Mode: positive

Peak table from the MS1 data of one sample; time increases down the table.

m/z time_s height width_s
331.211 348 1.0e1 5
101.508 348 3.0e0 5
142.969 348 3.0e0 5
143.956 348 1.1e1 6
169.973 348 9.5e0 4
112.521 348 5.1e0 4
719.224 349 1.1e1 5
186.957 350 4.3e1 15
114.071 351 6.1e0 5
158.007 351 1.7e1 7
139.990 352 1.2e1 4
121.032 354 1.3e1 3
237.957 354 4.3e1 3
112.518 354 5.1e0 2
169.982 355 1.2e1 4
982.697 355 6.1e0 3
689.198 356 2.2e1 3
149.953 357 1.0e1 4
115.965 358 1.7e1 9
139.991 359 9.1e0 5
111.520 359 7.1e0 17
130.015 359 6.1e0 4
1571.960 360 4.1e0 4
100.510 360 1.4e1 11
158.006 361 1.8e1 7
631.168 362 1.5e1 3
1491.503 362 9.1e0 5
130.005 362 9.0e0 6
112.522 362 8.1e0 7
241.885 362 6.7e0 5
156.968 363 1.3e1 3
497.144 363 5.1e0 4
775.203 363 1.9e1 5
115.962 363 1.1e1 4
140.997 363 9.0e0 3
111.516 364 6.1e0 3
169.979 365 2.2e1 4
131.975 366 8.1e0 4
149.951 366 9.6e0 7
112.963 368 1.1e1 11
111.521 368 7.8e0 6
111.985 369 2.5e1 17
139.987 369 8.7e0 6
114.971 370 1.8e1 6
159.964 370 1.8e1 4
100.013 370 8.1e0 5
102.012 371 1.1e1 5
169.976 371 2.0e1 5
478.146 373 7.1e0 4
156.965 373 1.2e1 11
117.935 374 8.1e0 5
112.525 374 4.6e0 4
145.936 374 1.5e1 9
130.008 374 1.0e1 7
141.963 375 4.3e1 4
100.510 375 1.8e1 4
171.993 376 1.6e1 3
241.883 376 1.0e1 4
689.210 376 3.7e1 5
141.002 376 4.1e0 3
258.899 377 1.1e1 5
111.520 377 7.4e0 4
102.018 378 6.1e0 3
141.960 379 3.5e1 3
179.145 379 3.5e1 4
481.321 379 2.1e1 5
110.018 379 1.8e1 18
847.247 379 8.1e0 4
112.959 380 1.2e1 8
161.134 380 1.1e1 4
126.955 381 5.3e0 4
130.011 381 1.5e1 5
154.997 381 1.4e1 3
139.986 382 1.2e1 4
479.130 382 6.1e0 5
117.957 382 7.1e0 4
127.971 383 6.5e0 5
556.166 383 3.7e1 5
778.226 383 3.5e1 3
811.288 383 1.9e1 3
656.117 383 1.2e1 2
548.287 383 8.1e0 4
802.227 384 3.4e1 4
779.237 384 3.0e1 5
158.002 384 1.6e1 3
115.964 384 1.4e1 14
418.076 384 1.3e1 3
117.930 384 1.0e1 3
177.054 384 3.3e1 3
559.183 384 3.2e1 4
159.968 384 1.5e1 9
743.222 384 1.1e1 3
762.945 384 7.1e0 5
822.260 384 6.1e0 4
299.228 385 7.1e0 3
187.969 385 6.1e0 4
303.880 386 5.1e0 5
171.997 386 1.8e1 6
100.511 386 1.5e1 6
143.959 386 8.6e0 4
419.100 387 3.4e1 4
729.194 388 3.1e1 3
112.962 389 1.3e1 6
154.987 389 2.3e1 5
169.975 390 1.8e1 5
102.013 391 8.5e0 7
163.107 391 4.1e0 4
509.133 392 5.1e0 5
391.272 392 5.1e0 3
111.987 392 2.1e1 8
145.933 392 1.5e1 4
149.949 393 8.1e0 4
117.961 393 6.1e0 4
100.018 393 7.1e0 3
102.036 394 4.1e0 4
100.508 395 1.7e1 8
140.955 395 6.4e0 2
800.284 396 1.1e1 4
110.020 397 2.4e1 11
115.966 397 1.6e1 10
110.525 397 4.5e0 3
114.974 398 9.1e0 7
185.984 398 5.1e0 3
111.520 398 1.4e1 13
156.966 399 1.9e1 3
169.980 399 1.5e1 6
117.937 399 1.1e1 3
208.954 399 4.6e0 5
100.014 399 6.1e0 5
158.007 400 2.2e1 6
114.969 400 1.4e1 4
171.996 401 2.2e1 10
110.015 401 1.9e1 12
112.956 401 1.2e1 8
159.967 402 1.5e1 4
112.517 402 4.1e0 3
117.962 402 7.1e0 5
171.153 402 5.1e0 5
114.973 403 1.2e1 6
130.013 403 1.2e1 6
199.993 403 7.2e0 4
187.956 403 7.1e0 4
154.997 403 1.5e1 3
117.936 403 1.1e1 5
159.638 404 3.0e0 5
139.022 404 3.0e0 5
111.521 405 1.0e1 5
643.138 405 6.1e0 3
165.985 406 6.1e0 3
112.524 406 6.1e0 6
185.991 406 5.1e0 5
839.255 406 6.1e0 8
113.011 407 1.1e1 7
155.003 408 1.1e1 3
675.172 408 5.1e0 4
110.018 408 2.2e1 10
980.331 409 3.0e0 4
137.982 409 4.1e0 3
173.000 409 3.0e0 3
112.017 410 3.2e1 19
169.981 411 2.2e1 7
158.003 411 1.7e1 11
131.976 411 7.1e0 3
187.971 412 4.1e0 5
143.040 413 8.1e0 9
199.992 413 8.1e0 4
112.520 413 7.1e0 4
155.977 413 7.1e0 6
110.976 413 3.0e0 8
124.961 414 7.1e0 7
158.000 414 1.9e1 2
171.996 414 1.3e1 3
100.512 414 1.3e1 4
303.890 414 1.1e1 4
100.509 415 1.7e1 32
146.980 415 4.9e0 5
102.084 415 4.1e0 2
159.965 416 1.7e1 11
143.960 416 1.0e1 5
114.977 416 1.1e1 6
267.152 416 5.1e0 3
100.009 416 4.1e0 2
163.100 416 3.0e0 5
125.991 416 3.0e0 2
102.012 417 7.4e0 8
145.932 418 1.5e1 7
149.951 418 1.1e1 2
102.506 418 3.0e0 8
129.998 418 3.0e0 5
184.996 418 8.1e0 5
599.313 419 4.3e1 5
124.958 419 4.1e0 3
130.012 419 9.1e0 7
109.021 419 4.1e0 4
158.004 420 2.9e1 6
112.960 420 1.5e1 10
145.928 421 1.3e1 11
102.506 421 3.0e0 8
112.525 422 6.6e0 4
171.995 422 1.5e1 6
114.969 423 1.2e1 8
109.024 423 3.0e0 4
182.975 424 1.2e1 3
157.999 424 1.7e1 6
129.954 424 4.1e0 5
141.960 425 4.4e1 15
110.018 425 2.4e1 10
140.963 425 5.1e0 6
143.962 427 9.5e0 3
692.349 428 1.1e1 4
177.131 428 3.2e1 3
257.196 428 2.8e1 4
135.118 428 1.7e1 4
1092.480 428 1.1e1 4
311.220 429 3.9e1 3
374.298 429 3.5e1 5
167.143 429 1.5e1 3
1094.532 429 1.2e1 3
264.069 429 6.1e0 4
267.066 429 2.8e1 5
159.118 429 2.3e1 4
133.104 429 1.4e1 4
158.006 429 1.2e1 3
130.005 430 8.1e0 9
126.952 431 4.1e0 4
137.991 432 5.1e0 3
497.149 433 1.8e1 4
112.955 433 1.3e1 4
195.920 434 5.1e0 6
111.987 434 2.3e1 5
169.981 434 2.0e1 6
139.021 435 5.9e0 4
315.218 435 6.1e0 3
100.016 435 5.1e0 3
158.004 436 2.1e1 5
208.931 436 4.1e0 5
140.996 436 9.0e0 5
598.336 437 3.0e0 4
114.973 438 1.8e1 9
154.993 438 1.8e1 4
143.960 438 1.1e1 5
100.012 438 7.1e0 4
102.015 439 1.1e1 3
114.073 439 5.1e0 5
126.956 439 5.1e0 6
111.521 440 1.2e1 10
275.898 440 3.0e0 7
156.975 440 1.3e1 3
112.519 441 1.2e1 5
187.963 441 9.7e0 2
159.971 441 2.0e1 3
102.121 442 3.0e0 5
116.979 442 5.1e0 8
768.563 442 4.1e0 3
141.960 443 4.1e1 15
199.984 443 5.3e0 4
131.979 443 3.0e0 6
111.986 444 2.2e1 7
102.012 444 7.1e0 5
147.965 445 5.1e0 4
100.508 445 1.4e1 8
130.007 445 9.5e0 7
100.009 446 7.1e0 5
102.031 446 7.1e0 12
236.171 446 5.1e0 4
110.019 447 2.7e1 11
126.957 447 7.4e0 4
166.992 447 3.0e0 4
171.994 448 1.7e1 5
143.957 448 1.3e1 7
112.960 448 1.2e1 7
113.013 448 6.1e0 6
160.976 448 4.1e0 5
821.184 448 3.0e0 4
112.520 449 9.1e0 6
154.995 450 1.7e1 4
184.992 450 1.1e1 5
943.402 450 3.0e0 2
147.119 450 3.2e1 5
139.993 450 1.3e1 5
156.967 450 1.3e1 9
142.970 450 8.1e0 3
123.117 450 7.5e0 4
101.070 450 7.1e0 7
111.985 451 1.7e1 5
182.985 451 1.1e1 5
176.972 451 1.1e1 2
102.508 451 5.1e0 4
115.967 452 1.9e1 22
159.965 452 1.9e1 4
147.967 452 5.1e0 6
102.128 452 4.1e0 5
159.120 453 3.5e1 2
685.456 453 3.1e1 3
388.170 453 1.4e1 4
177.130 454 3.9e1 4
489.351 454 2.3e1 4
167.144 454 1.7e1 6
253.073 454 1.5e1 3
355.237 454 1.0e1 3
367.156 454 3.9e1 4
110.021 454 1.8e1 6
596.290 454 1.2e1 3
171.104 455 1.3e1 5
481.307 455 1.5e1 5
426.174 455 1.1e1 3
117.935 455 1.1e1 4
102.020 455 5.4e0 6
264.069 455 5.2e0 5
668.261 456 4.1e0 5
128.955 456 4.2e1 5
154.989 456 1.9e1 5
156.970 456 1.3e1 5
100.509 457 1.9e1 5
363.300 458 5.1e0 3
749.293 459 1.8e1 4
348.283 459 1.4e1 3
115.962 459 1.1e1 3
115.081 459 6.2e0 3
137.131 460 3.1e1 4
119.085 460 3.0e1 3
133.106 460 2.4e1 4
105.071 460 1.9e1 4
267.115 461 2.4e1 6
137.099 461 6.4e0 6
297.131 461 6.1e0 6
539.150 461 4.1e0 4
147.569 461 4.1e0 5
186.957 462 4.3e1 4
237.149 462 1.8e1 5
258.892 463 8.1e0 6
224.035 463 6.1e0 4
453.287 464 1.1e1 3
130.006 464 8.1e0 8
386.004 464 6.1e0 5
149.954 464 5.1e0 5
171.993 465 1.3e1 4
186.962 465 4.4e1 4
113.016 465 1.1e1 4
140.996 466 7.8e0 5
145.927 466 9.5e0 3
173.002 466 3.0e0 5
111.524 467 1.1e1 6
138.979 467 4.1e0 4
116.976 467 4.1e0 6
110.021 467 2.3e1 10
236.944 467 1.2e1 6
117.934 467 1.0e1 8
130.000 467 6.9e0 5
208.938 467 5.1e0 5
142.987 467 3.0e0 3
139.990 468 1.4e1 9
153.988 468 3.0e0 6
109.986 469 3.4e0 4
154.989 469 2.0e1 8
293.217 470 4.1e0 3
111.984 470 2.6e1 14
159.967 470 1.6e1 5
184.989 470 1.2e1 7
114.965 470 8.1e0 5
112.965 471 2.0e1 2
115.968 471 1.8e1 4
154.994 471 1.5e1 5
126.960 471 7.3e0 4
681.277 471 6.1e0 6
236.936 472 7.3e0 4
576.201 472 4.1e0 5
156.969 472 1.8e1 7
321.895 472 3.0e0 3
116.981 473 3.0e0 4
153.988 473 3.0e0 6
179.135 473 3.0e0 5
117.959 473 7.4e0 7
101.071 473 4.1e0 5
111.980 474 2.1e1 3
156.964 474 8.1e0 4
618.214 474 4.1e0 4
568.318 474 4.1e1 6
531.293 474 3.6e1 4
639.251 475 4.4e1 7
110.019 475 2.9e1 14
607.300 475 2.2e1 4
547.290 475 2.1e1 5
115.965 475 1.8e1 13
111.519 475 1.1e1 4
642.226 475 4.1e0 5
140.990 475 1.1e1 6
101.007 475 3.0e0 6
169.981 476 1.5e1 3
159.966 476 2.3e1 4
116.967 477 4.1e0 4
256.895 477 4.1e0 3
236.946 478 8.2e0 5
127.970 478 4.1e0 4
137.964 479 5.1e0 4
110.518 479 4.1e0 4
138.982 479 5.1e0 3
128.032 479 3.0e0 4
100.011 480 7.1e0 6
602.365 480 8.1e0 3
